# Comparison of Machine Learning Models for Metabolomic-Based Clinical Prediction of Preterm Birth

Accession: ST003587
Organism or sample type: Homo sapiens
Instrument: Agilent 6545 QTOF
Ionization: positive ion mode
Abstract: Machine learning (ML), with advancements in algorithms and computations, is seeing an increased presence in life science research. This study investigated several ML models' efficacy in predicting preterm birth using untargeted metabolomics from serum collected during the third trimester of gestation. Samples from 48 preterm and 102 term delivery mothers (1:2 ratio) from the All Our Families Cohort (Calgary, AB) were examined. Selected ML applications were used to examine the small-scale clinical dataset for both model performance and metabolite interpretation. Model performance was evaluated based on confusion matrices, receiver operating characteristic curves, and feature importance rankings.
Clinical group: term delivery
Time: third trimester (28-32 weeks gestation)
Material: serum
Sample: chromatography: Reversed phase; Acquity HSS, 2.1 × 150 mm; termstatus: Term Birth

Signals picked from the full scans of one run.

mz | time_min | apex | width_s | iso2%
295.150 | 6.61 | 9.6e3 | 4 | -
233.114 | 6.61 | 7.7e3 | 5 | -
224.128 | 6.62 | 1.6e4 | 4 | -
283.151 | 6.62 | 8.5e4 | 3 | -
193.120 | 6.62 | 1.2e4 | 3 | -
255.156 | 6.63 | 8.9e3 | 5 | -
565.354 | 6.64 | 5.7e3 | 9 | 5
609.380 | 6.69 | 5.5e3 | 9 | -
295.150 | 6.75 | 5.6e3 | 6 | -
297.130 | 6.78 | 8.0e3 | 4 | -
144.138 | 6.81 | 3.6e4 | 3 | -
193.120 | 6.82 | 1.1e4 | 4 | -
269.135 | 6.85 | 3.8e4 | 3 | 1
311.182 | 6.86 | 1.0e5 | 3 | 1
235.131 | 6.92 | 8.5e4 | 5 | -
237.146 | 6.92 | 1.0e4 | 5 | -
225.110 | 6.93 | 7.4e4 | 4 | -
247.092 | 6.93 | 3.5e4 | 3 | -
449.211 | 6.93 | 1.9e4 | 2 | 2
185.117 | 6.93 | 1.7e4 | 4 | -
141.554 | 6.93 | 1.4e4 | 4 | -
241.074 | 6.93 | 1.0e4 | 4 | -
222.101 | 6.93 | 9.7e3 | 3 | -
443.194 | 6.93 | 7.4e3 | 2 | -
266.173 | 6.94 | 4.0e5 | 3 | 1
226.180 | 6.94 | 7.3e4 | 3 | 1
244.191 | 6.94 | 6.0e4 | 3 | 1
198.185 | 6.94 | 5.9e3 | 3 | -
288.154 | 6.94 | 5.7e3 | 3 | -
299.109 | 6.99 | 5.5e4 | 3 | 1
261.109 | 7.07 | 9.8e3 | 3 | -
331.151 | 7.10 | 9.5e3 | 3 | -
213.146 | 7.10 | 8.3e4 | 3 | 1
279.156 | 7.11 | 1.1e4 | 4 | -
263.124 | 7.15 | 1.1e4 | 3 | -
313.133 | 7.19 | 8.1e3 | 4 | -
297.167 | 7.19 | 1.9e6 | 4 | 1
257.175 | 7.19 | 1.3e5 | 3 | 1
275.185 | 7.19 | 9.9e4 | 3 | 1
593.326 | 7.19 | 3.8e4 | 2 | 3
319.149 | 7.19 | 2.4e4 | 3 | -
177.583 | 7.19 | 2.0e4 | 4 | -
587.309 | 7.19 | 9.7e3 | 2 | 5
294.158 | 7.19 | 8.8e3 | 3 | -
571.344 | 7.20 | 3.8e4 | 3 | 3
157.070 | 7.20 | 7.5e3 | 4 | -
223.096 | 7.24 | 9.6e3 | 3 | -
181.085 | 7.24 | 8.7e3 | 3 | -
219.159 | 7.27 | 6.7e3 | 3 | -
201.148 | 7.27 | 2.3e4 | 3 | -
238.132 | 7.27 | 1.9e4 | 3 | -
303.110 | 7.27 | 8.2e3 | 4 | -
347.208 | 7.27 | 7.4e3 | 2 | -
149.570 | 7.28 | 9.1e3 | 5 | -
499.250 | 7.30 | 9.5e3 | 3 | 3
389.249 | 7.32 | 6.1e3 | 9 | -
351.177 | 7.35 | 4.2e4 | 3 | -
207.136 | 7.35 | 2.1e4 | 3 | -
213.146 | 7.35 | 8.6e3 | 3 | -
261.110 | 7.36 | 4.2e5 | 4 | 1
395.204 | 7.38 | 2.4e5 | 4 | 2
355.143 | 7.39 | 5.7e3 | 2 | -
274.273 | 7.39 | 1.1e4 | 3 | -
227.126 | 7.40 | 9.8e4 | 3 | 1
332.182 | 7.41 | 6.6e3 | 3 | -
303.111 | 7.43 | 3.5e4 | 6 | 2
238.133 | 7.44 | 1.9e5 | 4 | -
241.141 | 7.44 | 6.5e4 | 5 | 1
490.221 | 7.44 | 3.1e4 | 4 | 3
320.101 | 7.44 | 1.4e4 | 4 | -
246.118 | 7.44 | 6.7e3 | 4 | -
127.112 | 7.44 | 5.4e3 | 8 | -
347.208 | 7.45 | 3.0e5 | 3 | -
521.262 | 7.45 | 6.3e4 | 4 | 3
201.148 | 7.45 | 3.4e4 | 4 | 1
538.252 | 7.45 | 2.5e4 | 4 | 3
219.159 | 7.45 | 1.3e4 | 4 | -
149.570 | 7.49 | 2.2e4 | 9 | -
207.135 | 7.49 | 1.2e4 | 4 | -
251.124 | 7.51 | 6.1e3 | 9 | -
237.145 | 7.52 | 1.3e4 | 3 | -
283.151 | 7.53 | 1.4e5 | 3 | 1
337.161 | 7.56 | 1.1e4 | 4 | -
407.203 | 7.57 | 4.6e4 | 3 | -
158.153 | 7.60 | 9.1e3 | 3 | -
214.120 | 7.62 | 5.9e4 | 3 | -
192.138 | 7.62 | 5.6e4 | 3 | -
207.135 | 7.64 | 8.8e3 | 4 | -
421.182 | 7.66 | 1.8e4 | 3 | -
286.143 | 7.67 | 6.1e3 | 3 | -
307.151 | 7.70 | 1.7e4 | 3 | -
355.209 | 7.70 | 9.5e4 | 6 | 1
250.177 | 7.72 | 5.5e4 | 8 | 1
285.257 | 7.73 | 6.9e3 | 3 | -
279.156 | 7.73 | 6.1e3 | 5 | -
407.202 | 7.75 | 7.0e3 | 6 | -
259.093 | 7.75 | 5.9e3 | 4 | -
311.182 | 7.76 | 6.3e4 | 3 | 1
208.133 | 7.76 | 7.4e3 | 3 | -
351.177 | 7.77 | 1.1e4 | 4 | -
451.229 | 7.77 | 9.8e3 | 3 | 4
302.268 | 7.78 | 1.1e4 | 3 | -
255.167 | 7.80 | 6.2e3 | 3 | -
228.269 | 7.85 | 6.6e5 | 5 | 1
230.248 | 7.85 | 4.0e4 | 4 | 1
158.154 | 7.86 | 2.2e4 | 4 | -
483.255 | 7.87 | 5.8e3 | 11 | -
304.284 | 7.88 | 6.8e3 | 3 | -
403.265 | 7.91 | 6.7e3 | 10 | -
207.136 | 7.92 | 2.3e4 | 3 | -
447.290 | 7.93 | 6.9e3 | 11 | -
170.028 | 7.96 | 1.6e4 | 4 | -
258.534 | 7.96 | 5.8e3 | 3 | -
149.514 | 7.97 | 2.0e4 | 4 | -
302.268 | 7.97 | 1.8e4 | 4 | -
241.029 | 7.97 | 1.4e4 | 4 | 3
321.166 | 7.97 | 7.2e3 | 3 | -
224.074 | 7.98 | 6.0e4 | 3 | 3
303.156 | 7.99 | 1.6e4 | 4 | -
407.204 | 7.99 | 2.1e5 | 4 | 2
271.187 | 8.02 | 3.2e4 | 4 | 1
294.203 | 8.02 | 5.7e3 | 3 | -
277.140 | 8.03 | 7.4e3 | 4 | -
297.167 | 8.08 | 3.2e4 | 3 | -
307.187 | 8.12 | 6.1e3 | 3 | -
178.123 | 8.12 | 5.5e3 | 4 | -
407.203 | 8.13 | 1.7e5 | 3 | 2
221.151 | 8.13 | 7.9e3 | 4 | -
255.156 | 8.15 | 2.1e4 | 4 | -
286.273 | 8.18 | 7.6e3 | 4 | -
369.223 | 8.19 | 9.2e3 | 4 | -
263.161 | 8.23 | 1.5e4 | 4 | -
309.130 | 8.25 | 5.8e3 | 4 | -
220.134 | 8.26 | 3.8e5 | 4 | 1
174.128 | 8.26 | 8.8e4 | 4 | -
409.162 | 8.28 | 9.8e4 | 3 | 2
405.187 | 8.30 | 1.3e4 | 4 | -
391.208 | 8.30 | 1.6e4 | 3 | -
325.198 | 8.31 | 5.8e4 | 3 | 2
172.170 | 8.34 | 2.8e4 | 3 | -
198.185 | 8.35 | 5.4e3 | 4 | -
254.120 | 8.38 | 6.8e3 | 3 | -
311.146 | 8.39 | 1.5e4 | 6 | 2
391.209 | 8.39 | 2.5e5 | 3 | 2
263.161 | 8.39 | 1.4e4 | 3 | -
369.226 | 8.39 | 7.2e3 | 3 | -
759.427 | 8.40 | 5.6e3 | 2 | 7
367.172 | 8.42 | 1.3e4 | 4 | 2
531.219 | 8.42 | 2.3e4 | 3 | 3
463.231 | 8.42 | 6.5e3 | 3 | 5
245.079 | 8.43 | 4.0e5 | 5 | 1
149.023 | 8.43 | 8.2e4 | 4 | -
177.055 | 8.43 | 2.9e4 | 4 | -
223.096 | 8.43 | 1.9e4 | 4 | -
151.539 | 8.43 | 9.9e3 | 4 | -
467.166 | 8.43 | 7.9e3 | 3 | -
505.333 | 8.47 | 6.6e3 | 11 | -
437.192 | 8.47 | 5.4e3 | 4 | -
363.176 | 8.54 | 1.3e4 | 4 | -
461.307 | 8.54 | 7.9e3 | 10 | 4
369.226 | 8.54 | 5.8e3 | 4 | -
409.219 | 8.55 | 3.0e4 | 3 | 3
222.149 | 8.56 | 3.1e5 | 4 | 1
176.143 | 8.56 | 1.6e4 | 4 | -
221.151 | 8.58 | 1.1e4 | 4 | -
437.193 | 8.60 | 4.3e4 | 3 | 2
417.281 | 8.61 | 6.9e3 | 9 | -
395.203 | 8.62 | 1.8e4 | 3 | 2
323.145 | 8.62 | 5.5e3 | 4 | -
308.125 | 8.63 | 6.1e3 | 3 | -
347.181 | 8.63 | 5.8e3 | 4 | -
333.166 | 8.63 | 3.5e4 | 3 | -
277.177 | 8.69 | 1.6e4 | 4 | -
311.183 | 8.71 | 6.8e5 | 4 | 1
289.200 | 8.71 | 3.2e4 | 3 | 2
383.240 | 8.72 | 3.0e5 | 4 | 2
343.247 | 8.72 | 7.4e3 | 3 | -
361.257 | 8.72 | 7.3e3 | 3 | -
309.159 | 8.77 | 1.7e4 | 3 | -
391.209 | 8.82 | 3.4e5 | 4 | 2
398.240 | 8.82 | 7.5e3 | 4 | 4
409.175 | 8.86 | 1.3e5 | 3 | 1
387.192 | 8.86 | 1.4e4 | 3 | -
194.117 | 8.87 | 9.5e3 | 4 | -
325.161 | 8.92 | 1.0e4 | 4 | -
411.204 | 8.95 | 5.5e3 | 3 | -
323.146 | 8.96 | 1.6e4 | 9 | -
331.150 | 8.96 | 8.8e3 | 3 | -
241.176 | 8.96 | 5.6e3 | 4 | -
607.401 | 8.97 | 6.6e3 | 11 | -
425.213 | 8.97 | 2.3e4 | 3 | -
297.145 | 8.98 | 1.1e4 | 3 | -
437.193 | 9.00 | 5.7e5 | 5 | 3
415.211 | 9.00 | 5.3e4 | 3 | 2
432.237 | 9.00 | 3.3e4 | 3 | 3
851.397 | 9.01 | 2.8e4 | 3 | 9
453.166 | 9.01 | 9.3e3 | 4 | 7
460.268 | 9.02 | 2.1e4 | 4 | 3
563.375 | 9.02 | 8.2e3 | 10 | -
490.289 | 9.02 | 5.8e3 | 4 | -
468.307 | 9.03 | 1.7e4 | 4 | 3
805.412 | 9.04 | 7.9e3 | 3 | 12
391.208 | 9.05 | 7.8e4 | 4 | -
270.148 | 9.08 | 6.5e4 | 3 | 1
236.165 | 9.13 | 2.0e5 | 6 | 1
519.348 | 9.13 | 9.4e3 | 10 | -
190.159 | 9.13 | 7.4e3 | 6 | -
323.146 | 9.15 | 1.3e4 | 4 | -
518.322 | 9.17 | 1.1e4 | 4 | -
411.198 | 9.18 | 5.8e3 | 10 | -
542.323 | 9.21 | 9.3e3 | 4 | 4
517.172 | 9.21 | 7.8e4 | 3 | 2
475.323 | 9.22 | 9.4e3 | 8 | 3
337.234 | 9.23 | 1.1e5 | 4 | 1
467.260 | 9.23 | 2.4e4 | 3 | 3
437.192 | 9.24 | 2.3e4 | 4 | -
311.218 | 9.27 | 1.1e4 | 4 | -
306.263 | 9.27 | 7.2e3 | 4 | -
439.229 | 9.28 | 5.5e3 | 3 | -
249.182 | 9.29 | 8.6e4 | 4 | 1
315.156 | 9.29 | 4.6e4 | 3 | -
335.183 | 9.31 | 2.3e5 | 4 | 1
325.197 | 9.32 | 9.7e3 | 4 | -
494.323 | 9.35 | 1.9e4 | 5 | 3
331.150 | 9.37 | 1.5e4 | 4 | 2
709.469 | 9.39 | 6.6e3 | 10 | -
437.193 | 9.40 | 6.6e4 | 4 | 2
253.141 | 9.40 | 1.6e4 | 3 | -
303.156 | 9.47 | 2.9e4 | 5 | -
505.315 | 9.47 | 6.4e3 | 12 | -
665.443 | 9.48 | 9.7e3 | 10 | -
483.302 | 9.51 | 6.9e3 | 12 | -
520.339 | 9.54 | 1.3e5 | 4 | 2
542.321 | 9.55 | 6.8e4 | 3 | -
279.646 | 9.55 | 1.3e4 | 4 | -
621.417 | 9.57 | 1.0e4 | 10 | 5
566.320 | 9.58 | 6.9e3 | 4 | -
544.338 | 9.58 | 2.0e4 | 4 | 3
461.289 | 9.60 | 7.8e3 | 10 | -
526.302 | 9.65 | 1.1e4 | 4 | -
453.245 | 9.66 | 1.9e4 | 3 | 3
478.291 | 9.66 | 1.7e4 | 3 | 4
363.176 | 9.66 | 9.9e3 | 3 | -
439.276 | 9.66 | 7.2e3 | 7 | -
577.390 | 9.67 | 9.7e3 | 9 | -
502.291 | 9.67 | 8.6e3 | 3 | -
525.302 | 9.68 | 4.1e4 | 4 | -
590.320 | 9.69 | 1.8e4 | 4 | -
279.647 | 9.71 | 3.9e4 | 6 | -
568.338 | 9.71 | 2.4e4 | 5 | 4
801.986 | 9.71 | 7.0e3 | 3 | -
520.340 | 9.72 | 7.8e5 | 5 | 4
542.322 | 9.72 | 5.5e5 | 6 | -
539.312 | 9.72 | 1.8e4 | 4 | -
544.339 | 9.74 | 1.7e5 | 5 | 2
551.311 | 9.74 | 5.8e3 | 4 | -
566.321 | 9.75 | 1.1e5 | 4 | -
291.646 | 9.76 | 8.0e3 | 6 | -
299.218 | 9.76 | 9.3e3 | 5 | -
453.244 | 9.77 | 7.1e3 | 4 | -
104.106 | 9.77 | 5.6e3 | 8 | -
431.296 | 9.78 | 7.5e3 | 4 | -
343.244 | 9.78 | 1.4e4 | 4 | -
387.270 | 9.78 | 1.1e4 | 4 | -
241.177 | 9.79 | 5.1e4 | 4 | 1
417.263 | 9.79 | 5.9e3 | 9 | -
556.349 | 9.81 | 5.5e3 | 11 | -
411.270 | 9.82 | 1.1e4 | 3 | -
533.364 | 9.82 | 7.6e3 | 9 | -
273.109 | 9.83 | 7.7e3 | 4 | -
767.511 | 9.83 | 5.8e3 | 11 | -
279.194 | 9.84 | 7.5e3 | 4 | -
534.336 | 9.86 | 7.9e3 | 11 | -
267.646 | 9.90 | 1.0e4 | 4 | -
496.339 | 9.90 | 7.8e4 | 4 | 2
518.321 | 9.90 | 2.7e4 | 4 | -
339.213 | 9.91 | 1.1e4 | 3 | -
512.323 | 9.95 | 9.3e3 | 12 | -
723.485 | 9.96 | 9.3e3 | 10 | 6
291.195 | 9.98 | 4.1e4 | 3 | 2
325.200 | 9.98 | 1.6e4 | 3 | -
276.158 | 9.98 | 1.3e4 | 3 | -
347.182 | 9.99 | 9.7e4 | 4 | 1
370.258 | 9.99 | 5.8e3 | 4 | -
490.310 | 10.03 | 1.0e4 | 10 | -
454.291 | 10.03 | 1.6e4 | 4 | 2
679.459 | 10.06 | 9.4e3 | 9 | -
468.297 | 10.07 | 9.6e3 | 13 | -
467.260 | 10.08 | 6.5e3 | 6 | -
267.647 | 10.10 | 3.5e4 | 7 | -
515.312 | 10.11 | 1.4e4 | 4 | -
765.987 | 10.11 | 6.8e3 | 4 | -
496.340 | 10.11 | 5.7e5 | 5 | 3
518.322 | 10.11 | 4.3e5 | 6 | 3
991.671 | 10.11 | 2.6e4 | 3 | 8
546.354 | 10.14 | 4.3e4 | 4 | 3
104.106 | 10.14 | 5.4e3 | 7 | -
568.336 | 10.15 | 3.3e4 | 4 | 3
289.153 | 10.17 | 2.7e4 | 4 | -
309.181 | 10.17 | 5.9e3 | 5 | -
585.370 | 10.20 | 5.6e3 | 13 | -
446.284 | 10.21 | 9.8e3 | 11 | -
635.432 | 10.21 | 8.2e3 | 9 | -
343.223 | 10.24 | 2.0e4 | 3 | 2
522.354 | 10.24 | 1.6e4 | 4 | 3
563.357 | 10.28 | 8.0e3 | 12 | -
349.197 | 10.31 | 1.2e4 | 3 | 2
424.271 | 10.32 | 7.7e3 | 10 | -
541.344 | 10.33 | 9.5e3 | 12 | -
480.307 | 10.35 | 6.0e3 | 4 | -
235.169 | 10.37 | 7.4e3 | 3 | -
309.205 | 10.39 | 1.6e4 | 3 | 2
519.331 | 10.39 | 9.2e3 | 13 | -
531.351 | 10.41 | 6.8e3 | 3 | -
553.334 | 10.42 | 1.9e5 | 3 | 3
576.409 | 10.42 | 8.8e3 | 3 | -
548.378 | 10.42 | 6.7e3 | 3 | 5
489.338 | 10.43 | 7.1e3 | 3 | -
522.355 | 10.44 | 1.7e5 | 5 | 2
544.337 | 10.44 | 1.1e5 | 4 | 2
269.208 | 10.44 | 3.0e4 | 4 | 1
280.654 | 10.44 | 1.4e4 | 5 | -
445.312 | 10.45 | 1.2e4 | 4 | 3
313.234 | 10.46 | 2.5e4 | 4 | 2
401.286 | 10.46 | 1.7e4 | 4 | 2
357.260 | 10.47 | 2.0e4 | 4 | 2
481.277 | 10.50 | 1.7e5 | 3 | 2
504.350 | 10.50 | 8.6e3 | 4 | 4
476.320 | 10.50 | 8.5e3 | 3 | 4
299.161 | 10.51 | 1.4e5 | 4 | 1
322.237 | 10.51 | 6.5e4 | 4 | 2
294.206 | 10.51 | 1.9e4 | 4 | -
221.117 | 10.51 | 1.7e4 | 4 | -
459.294 | 10.51 | 6.1e3 | 3 | 5
497.318 | 10.53 | 1.0e4 | 12 | -
737.500 | 10.57 | 5.6e3 | 10 | -
592.378 | 10.62 | 6.6e3 | 12 | -
475.305 | 10.65 | 9.3e3 | 12 | -
421.231 | 10.66 | 6.0e3 | 3 | -
570.365 | 10.75 | 7.6e3 | 12 | -
453.292 | 10.79 | 7.6e3 | 12 | -
548.352 | 10.83 | 8.0e3 | 11 | -
90.507 | 10.90 | 7.0e3 | 135 | -
291.229 | 10.91 | 2.0e4 | 4 | -
495.292 | 10.92 | 1.4e4 | 3 | 3
301.141 | 10.94 | 2.2e5 | 4 | 1
579.291 | 10.95 | 1.1e4 | 3 | 5
149.023 | 10.95 | 1.1e4 | 5 | -
279.158 | 10.95 | 9.5e3 | 4 | 3
324.216 | 10.95 | 8.5e3 | 5 | -
526.339 | 10.96 | 6.9e3 | 13 | -
331.187 | 11.03 | 1.4e4 | 4 | -
379.186 | 11.04 | 5.4e3 | 6 | -
349.176 | 11.06 | 9.4e3 | 4 | -
504.326 | 11.09 | 6.5e3 | 12 | -
415.302 | 11.13 | 6.0e3 | 4 | -
327.249 | 11.13 | 9.4e3 | 4 | -
283.223 | 11.13 | 6.0e3 | 5 | -
371.275 | 11.14 | 6.6e3 | 4 | -
309.203 | 11.79 | 1.1e4 | 4 | -
144.982 | 11.90 | 8.0e3 | 93 | -
460.362 | 12.04 | 9.3e3 | 3 | 3
437.287 | 12.05 | 6.3e4 | 3 | 2
367.187 | 12.05 | 8.0e3 | 4 | 33
459.268 | 12.05 | 7.5e3 | 3 | 5
385.166 | 12.21 | 1.1e4 | 4 | 29
494.564 | 12.23 | 6.5e3 | 7 | -
361.166 | 12.37 | 2.0e4 | 5 | 34
682.362 | 12.45 | 2.0e4 | 3 | 4
659.286 | 12.47 | 1.2e4 | 5 | 5
463.338 | 12.49 | 9.5e3 | 5 | -
535.396 | 12.50 | 3.2e4 | 2 | 4
337.166 | 12.50 | 1.8e4 | 7 | 29
557.378 | 12.50 | 9.0e3 | 3 | -
489.353 | 12.50 | 7.9e3 | 5 | -
509.380 | 12.52 | 3.4e4 | 2 | 3
531.362 | 12.52 | 9.2e3 | 3 | -
522.596 | 12.52 | 1.6e4 | 8 | 5
487.338 | 12.52 | 6.4e3 | 6 | -
550.627 | 12.86 | 1.5e4 | 11 | -
469.387 | 12.90 | 6.8e3 | 3 | 4
514.445 | 12.90 | 1.0e4 | 3 | 4
491.370 | 12.96 | 2.4e4 | 3 | -
513.351 | 12.96 | 1.0e4 | 3 | -
561.412 | 12.97 | 4.5e4 | 3 | -
583.393 | 12.97 | 9.9e3 | 3 | -
537.411 | 12.97 | 9.4e3 | 3 | -
563.428 | 12.99 | 2.2e5 | 3 | 3
585.409 | 12.99 | 6.3e4 | 3 | 3
607.390 | 12.99 | 6.5e3 | 3 | 6
515.369 | 13.00 | 6.3e3 | 4 | -
513.351 | 13.12 | 1.2e4 | 4 | -
491.370 | 13.14 | 4.5e4 | 4 | 3
535.396 | 13.14 | 1.1e4 | 3 | 5
563.428 | 13.15 | 1.1e5 | 3 | 3
585.409 | 13.15 | 3.5e4 | 3 | 5
144.982 | 13.88 | 8.5e3 | 91 | -
519.401 | 14.10 | 1.2e4 | 3 | 4
542.476 | 14.10 | 8.2e3 | 3 | 6
617.473 | 14.10 | 6.9e3 | 4 | 8
